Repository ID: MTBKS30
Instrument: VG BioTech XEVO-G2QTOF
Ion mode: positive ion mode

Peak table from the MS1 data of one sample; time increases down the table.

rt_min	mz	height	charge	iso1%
9.63	156.994	1.3e2	-	-
9.63	141.979	1.3e2	-	-
9.63	131.532	2.2e2	-	-
9.64	131.536	1.9e2	-	-
9.64	281.242	1.4e2	-	-
9.65	148.059	1.3e2	-	-
9.65	186.980	3.8e2	-	-
9.65	113.017	3.0e2	-	-
9.65	141.982	2.2e2	-	-
9.65	182.958	1.3e2	-	-
9.66	355.412	2.0e2	-	-
9.66	148.063	1.9e2	-	-
9.66	203.175	1.7e2	-	-
9.66	160.982	1.4e2	-	-
9.66	203.180	1.8e2	-	-
9.67	91.503	2.8e2	-	-
9.67	101.072	1.5e2	-	-
9.67	608.295	1.3e2	-	-
9.69	186.977	2.8e2	-	-
9.69	151.035	2.1e2	-	-
9.69	156.989	1.7e2	-	-
9.70	149.931	1.6e2	-	-
9.70	188.955	1.7e2	-	-
9.70	190.955	1.7e2	-	-
9.71	106.087	1.8e2	-	-
9.71	132.530	1.4e2	-	-
9.71	110.019	2.2e2	-	-
9.71	140.998	1.7e2	-	-
9.71	279.236	1.4e2	-	-
9.71	255.228	3.3e2	-	-
9.71	149.927	1.3e2	-	-
9.72	624.270	1.8e2	-	-
9.73	147.931	2.0e2	-	-
9.73	143.958	1.4e2	-	-
9.73	153.131	1.4e2	-	-
9.73	354.412	2.5e2	-	-
9.73	190.960	1.6e2	-	-
9.73	165.982	1.3e2	-	-
9.74	163.040	2.2e2	-	-
9.75	113.015	3.8e2	1	15
9.75	279.229	2.5e2	-	-
9.75	149.930	1.7e2	-	-
9.75	186.982	3.0e2	-	-
9.75	190.955	2.2e2	-	-
9.75	169.084	1.7e2	-	-
9.76	121.066	1.4e2	-	-
9.77	381.080	1.3e2	-	-
9.77	182.960	1.8e2	-	-
9.77	158.961	1.6e2	-	-
9.78	624.275	1.4e2	-	-
9.78	165.985	1.3e2	-	-
9.78	90.505	5.4e2	-	-
9.78	224.164	4.7e2	-	-
9.79	142.125	1.8e2	-	-
9.79	91.500	1.6e2	-	-
9.79	151.032	1.4e2	-	-
9.79	223.987	1.6e2	-	-
9.79	121.062	1.3e2	-	-
9.79	110.020	1.5e2	-	-
9.80	281.247	2.2e2	-	-
9.80	111.523	3.4e2	-	-
9.80	188.960	2.8e2	-	-
9.80	156.992	2.5e2	-	-
9.80	190.961	1.9e2	-	-
9.80	171.146	1.6e2	-	-
9.80	454.297	1.6e2	-	-
9.81	381.075	1.5e2	-	-
9.81	147.931	2.9e2	-	-
9.81	223.986	2.5e2	-	-
9.81	279.233	1.9e2	-	-
9.81	85.075	1.5e2	-	-
9.82	151.036	1.5e2	-	-
9.82	90.507	3.0e2	-	-
9.82	163.038	2.4e2	-	-
9.83	496.334	5.5e2	-	-
9.83	496.352	2.4e2	-	-
9.83	106.086	1.6e2	-	-
9.84	140.992	1.5e2	-	-
9.84	381.079	1.5e2	-	-
9.84	454.285	1.4e2	-	-
9.85	131.533	2.1e2	-	-
9.85	497.345	2.0e2	-	-
9.87	160.095	1.4e2	-	-
9.87	151.034	1.4e2	-	-
9.88	496.341	4.6e2	-	-
9.88	147.928	2.2e2	-	-
9.88	110.019	1.7e2	-	-
9.89	354.405	1.5e2	-	-
9.89	335.196	1.5e2	-	-
9.89	163.040	2.0e2	-	-
9.89	171.146	1.9e2	-	-
9.89	522.357	2.8e2	1	52
9.89	130.049	1.9e2	-	-
9.90	186.981	3.7e2	-	-
9.90	624.285	1.8e2	-	-
9.90	158.963	1.5e2	-	-
9.90	158.958	1.8e2	-	-
9.90	109.521	1.4e2	-	-
9.90	281.254	1.3e2	-	-
9.91	169.084	2.4e2	-	-
9.91	281.247	1.9e2	-	-
9.91	94.045	1.6e2	-	-
9.91	223.991	2.9e2	-	-
9.93	91.504	2.8e2	-	-
9.93	90.499	1.4e2	-	-
9.93	284.910	2.3e2	-	-
9.94	188.960	2.6e2	-	-
9.94	279.235	1.8e2	-	-
9.94	381.076	1.6e2	-	-
9.94	163.037	1.8e2	-	-
9.95	148.062	1.7e2	-	-
9.95	94.046	2.0e2	-	-
9.96	94.043	1.3e2	-	-
9.96	141.983	2.6e2	-	-
9.96	281.249	2.1e2	-	-
9.96	522.364	1.3e2	-	-
9.97	283.265	2.0e2	-	-
9.97	176.091	1.3e2	-	-
9.98	113.017	2.7e2	-	-
9.98	85.077	1.5e2	-	-
9.98	279.225	1.3e2	-	-
9.99	224.164	5.2e2	-	-
9.99	169.084	2.1e2	-	-
10.00	131.531	1.4e2	-	-
10.00	158.960	1.3e2	-	-
10.01	142.121	4.3e2	-	-
10.01	186.983	3.1e2	-	-
10.02	141.983	2.6e2	-	-
10.04	112.517	4.5e2	-	-
10.04	255.230	2.7e2	-	-
10.04	94.545	1.4e2	-	-
10.04	142.989	1.4e2	-	-
10.05	190.953	1.5e2	-	-
10.06	110.018	1.8e2	-	-
10.06	158.989	1.4e2	-	-
10.06	224.168	4.7e2	-	-
10.06	148.058	1.8e2	-	-
10.06	130.050	1.8e2	-	-
10.06	182.961	1.8e2	-	-
10.06	224.156	1.5e2	-	-
10.06	85.077	1.3e2	-	-
10.06	147.930	2.1e2	-	-
10.06	657.218	1.9e2	-	-
10.07	142.123	4.0e2	-	-
10.07	169.089	2.1e2	-	-
10.07	148.061	1.6e2	-	-
10.07	113.101	1.3e2	-	-
10.07	90.505	5.0e2	-	-
10.07	255.235	2.3e2	-	-
10.07	281.246	2.0e2	-	-
10.08	637.264	1.7e2	-	-
10.08	149.931	1.4e2	-	-
10.08	131.533	2.9e2	-	-
10.08	112.522	1.7e2	-	-
10.08	140.999	1.5e2	-	-
10.08	121.062	1.4e2	-	-
10.08	381.079	2.1e2	-	-
10.10	91.503	2.7e2	-	-
10.10	171.149	1.5e2	-	-
10.10	241.216	1.3e2	-	-
10.10	158.117	1.3e2	-	-
10.10	224.160	3.4e2	-	-
10.10	163.036	2.2e2	-	-
10.10	188.958	1.8e2	-	-
10.10	255.229	2.0e2	-	-
10.10	128.105	1.7e2	-	-
10.11	94.044	3.0e2	-	-
10.12	158.960	1.7e2	-	-
10.12	255.235	1.9e2	-	-
10.13	176.093	1.5e2	-	-
10.13	186.978	3.2e2	-	-
10.13	149.930	2.0e2	-	-
10.14	141.981	2.2e2	-	-
10.14	182.961	2.0e2	-	-
10.14	151.035	1.8e2	-	-
10.14	317.118	1.3e2	-	-
10.14	90.506	5.8e2	-	-
10.14	94.045	1.8e2	-	-
10.14	110.021	1.2e2	-	-
10.15	190.959	1.4e2	-	-
10.15	160.094	1.3e2	-	-
10.15	151.037	2.1e2	-	-
10.16	106.086	1.5e2	-	-
10.16	94.544	1.5e2	-	-
10.16	190.955	1.8e2	-	-
10.16	148.059	1.7e2	-	-
10.16	160.984	1.3e2	-	-
10.17	128.107	2.1e2	-	-
10.17	188.959	1.2e2	-	-
10.17	140.994	2.2e2	-	-
10.17	169.085	2.1e2	-	-
10.17	156.994	1.6e2	-	-
10.17	101.068	1.4e2	-	-
10.18	195.992	2.0e2	-	-
10.18	251.137	1.5e2	-	-
10.18	223.987	3.2e2	-	-
10.18	142.118	2.1e2	-	-
10.18	225.168	1.7e2	-	-
10.18	147.933	1.4e2	-	-
10.19	163.037	2.5e2	-	-
10.20	158.984	1.3e2	-	-
10.22	186.979	4.4e2	-	-
10.22	112.516	2.7e2	-	-
10.23	113.016	3.4e2	-	-
10.23	381.080	1.2e2	-	-
10.24	141.983	2.4e2	-	-
10.24	91.504	2.4e2	-	-
10.24	151.034	1.9e2	-	-
10.25	130.048	2.6e2	-	-
10.25	142.991	1.7e2	-	-
10.25	111.521	5.9e2	-	-
10.25	163.043	1.5e2	-	-
10.25	590.285	1.5e2	-	-
10.26	186.982	4.4e2	-	-
10.26	188.958	1.9e2	-	-
10.26	158.987	1.3e2	-	-
10.27	224.163	6.5e2	-	-
10.27	284.267	2.3e2	-	-
10.27	188.954	1.3e2	-	-
10.28	255.232	1.8e2	-	-
10.28	171.151	1.4e2	-	-
10.28	149.024	1.4e2	-	-
10.28	279.231	1.3e2	-	-
10.29	91.502	2.3e2	-	-
10.29	110.020	2.1e2	-	-
10.29	186.980	3.2e2	-	-
10.29	190.957	1.7e2	-	-
10.30	224.162	6.4e2	-	-
10.30	701.267	1.4e2	-	-
10.30	90.508	4.8e2	-	-
10.30	131.531	2.0e2	-	-
10.30	148.059	1.4e2	-	-
10.30	142.125	3.2e2	-	-
10.30	182.962	1.9e2	-	-
10.30	130.050	1.6e2	-	-
10.31	283.263	6.9e2	-	-
10.31	153.128	1.3e2	-	-
10.32	156.994	1.3e2	-	-
10.32	184.987	6.5e2	-	-
10.32	279.231	1.8e2	-	-
10.33	608.291	3.0e2	-	-
10.33	113.018	2.6e2	-	-
10.33	140.994	2.3e2	-	-
10.33	169.085	2.2e2	-	-
10.33	284.915	1.9e2	-	-
10.33	115.963	1.4e2	-	-
10.33	85.074	2.0e2	-	-
10.34	131.535	1.8e2	-	-
10.34	224.167	5.0e2	-	-
10.34	112.515	1.3e2	-	-
10.35	153.128	1.9e2	-	-
10.35	114.015	1.3e2	-	-
10.36	130.052	1.7e2	-	-
10.36	142.121	6.0e2	-	-
10.36	255.235	1.8e2	-	-
10.36	190.957	1.4e2	-	-
10.37	149.928	1.6e2	-	-
10.37	281.245	1.4e2	-	-
10.39	90.505	6.2e2	-	-
10.39	623.251	3.9e2	-	-
10.39	94.044	3.2e2	-	-
10.39	156.990	2.2e2	-	-
10.39	85.076	1.9e2	-	-
10.39	169.086	1.4e2	-	-
10.39	381.082	1.4e2	-	-
10.40	224.164	7.0e2	-	-
10.40	151.036	1.9e2	-	-
10.40	182.960	1.5e2	-	-
10.40	163.039	3.6e2	-	-
10.41	141.983	2.2e2	-	-
10.41	102.127	1.7e2	-	-
10.41	85.074	1.4e2	-	-
10.41	128.106	1.4e2	-	-
10.41	121.064	1.6e2	-	-
10.42	156.994	1.3e2	-	-
10.42	151.033	2.2e2	-	-
10.42	130.048	2.0e2	-	-
10.42	94.045	1.8e2	-	-
10.42	255.231	1.7e2	-	-
10.42	171.144	1.2e2	-	-
10.42	140.995	2.6e2	-	-
10.42	149.932	1.9e2	-	-
10.43	228.228	1.9e2	-	-
10.43	188.958	1.7e2	-	-
10.44	223.987	3.6e2	-	-
10.44	156.988	1.9e2	-	-
10.44	149.021	1.5e2	-	-
10.44	114.015	1.5e2	-	-
10.44	130.052	1.2e2	-	-
10.44	223.992	3.8e2	-	-
10.44	173.132	3.7e2	-	-
10.44	301.219	2.0e2	-	-
10.44	99.512	1.4e2	-	-
10.45	91.502	3.0e2	-	-
10.45	85.076	1.7e2	-	-
10.45	439.188	1.4e2	-	-
10.46	131.533	3.2e2	-	-
10.46	355.102	1.4e2	-	-
10.46	301.214	2.6e2	-	-
10.46	624.285	1.9e2	-	-
10.46	190.960	1.8e2	-	-
10.46	141.978	1.6e2	-	-
10.47	283.264	6.1e2	-	-
10.47	186.979	3.5e2	-	-
10.48	281.252	1.4e2	-	-
10.48	148.063	1.4e2	-	-
10.48	101.067	1.3e2	-	-
10.49	255.209	3.9e2	-	-
10.49	182.961	2.8e2	-	-
10.49	110.020	2.0e2	-	-
10.49	281.245	1.6e2	-	-
10.49	85.077	1.9e2	-	-
10.49	267.274	1.6e2	-	-
10.49	608.302	1.5e2	-	-
10.50	624.278	1.5e2	-	-
10.50	639.288	1.8e2	-	-
10.50	173.135	1.4e2	-	-
10.51	639.242	2.9e2	-	-
10.51	131.532	2.4e2	-	-
10.52	130.050	2.8e2	-	-
10.52	101.070	2.4e2	-	-
10.52	640.288	1.3e2	-	-
10.52	301.218	1.3e2	-	-
10.52	267.268	2.6e2	-	-
10.52	127.040	1.4e2	-	-
10.53	284.909	1.7e2	-	-
10.53	171.147	1.4e2	-	-
10.53	148.059	2.1e2	-	-
10.53	169.085	1.3e2	-	-
10.54	163.040	4.2e2	-	-
10.54	195.996	1.3e2	-	-
10.54	188.964	1.2e2	-	-
10.54	112.518	3.3e2	-	-
10.57	106.085	1.3e2	-	-
10.57	85.074	1.5e2	-	-
10.57	355.102	1.4e2	-	-
10.58	156.991	1.9e2	-	-
10.59	190.956	2.2e2	-	-
10.59	109.521	1.8e2	-	-
10.59	579.279	1.7e2	-	-
10.59	158.983	1.3e2	-	-
10.60	186.984	3.6e2	-	-
10.60	140.994	2.6e2	-	-
10.60	255.233	1.8e2	-	-
10.60	284.916	1.3e2	-	-
10.61	223.988	3.7e2	-	-
10.61	267.265	1.8e2	-	-
10.61	623.253	6.4e2	-	-
10.61	284.903	1.4e2	-	-
10.61	121.064	1.2e2	-	-
10.61	622.238	1.9e2	-	-
10.61	149.930	1.8e2	-	-
10.62	624.267	2.6e2	-	-
10.62	256.916	1.3e2	-	-
10.63	132.531	1.3e2	-	-
10.63	624.252	2.0e2	-	-
10.63	279.228	1.3e2	-	-
10.63	94.045	1.2e2	-	-
10.64	624.276	1.5e2	-	-
10.64	176.094	1.3e2	-	-
10.64	153.129	1.7e2	-	-
10.65	141.986	2.2e2	-	-
10.65	171.150	2.1e2	-	-
10.65	283.263	5.3e2	-	-
10.65	284.910	2.9e2	-	-
10.65	188.958	1.5e2	-	-
10.65	255.235	1.8e2	-	-
10.67	142.121	3.4e2	-	-
10.67	186.980	3.8e2	-	-
10.67	184.983	7.1e2	-	-
10.67	284.263	1.2e2	-	-
10.68	90.508	3.7e2	-	-
10.68	91.503	3.6e2	-	-
10.68	255.230	1.9e2	-	-
10.69	90.499	1.3e2	-	-
10.70	188.959	2.5e2	-	-
10.70	141.978	1.7e2	-	-
10.70	158.990	1.4e2	-	-
10.70	286.907	1.3e2	-	-
10.71	112.519	3.9e2	-	-
10.71	131.533	3.1e2	-	-
10.71	195.990	1.6e2	-	-
10.71	255.230	2.0e2	-	-
10.71	121.066	1.3e2	-	-
10.72	139.987	5.9e2	-	-
10.72	297.246	1.3e2	-	-
10.74	111.521	6.2e2	-	-
10.74	113.016	3.1e2	-	-
10.74	141.983	3.0e2	-	-
10.74	140.995	2.7e2	-	-
10.74	91.504	2.6e2	-	-
10.74	110.020	2.2e2	-	-
10.74	128.106	1.5e2	-	-
10.75	224.163	7.8e2	1	17
10.75	132.529	1.2e2	-	-
10.76	90.509	4.4e2	-	-
10.76	110.017	1.7e2	-	-
10.76	142.124	4.4e2	-	-
10.76	354.408	2.6e2	-	-
10.77	85.075	1.6e2	-	-
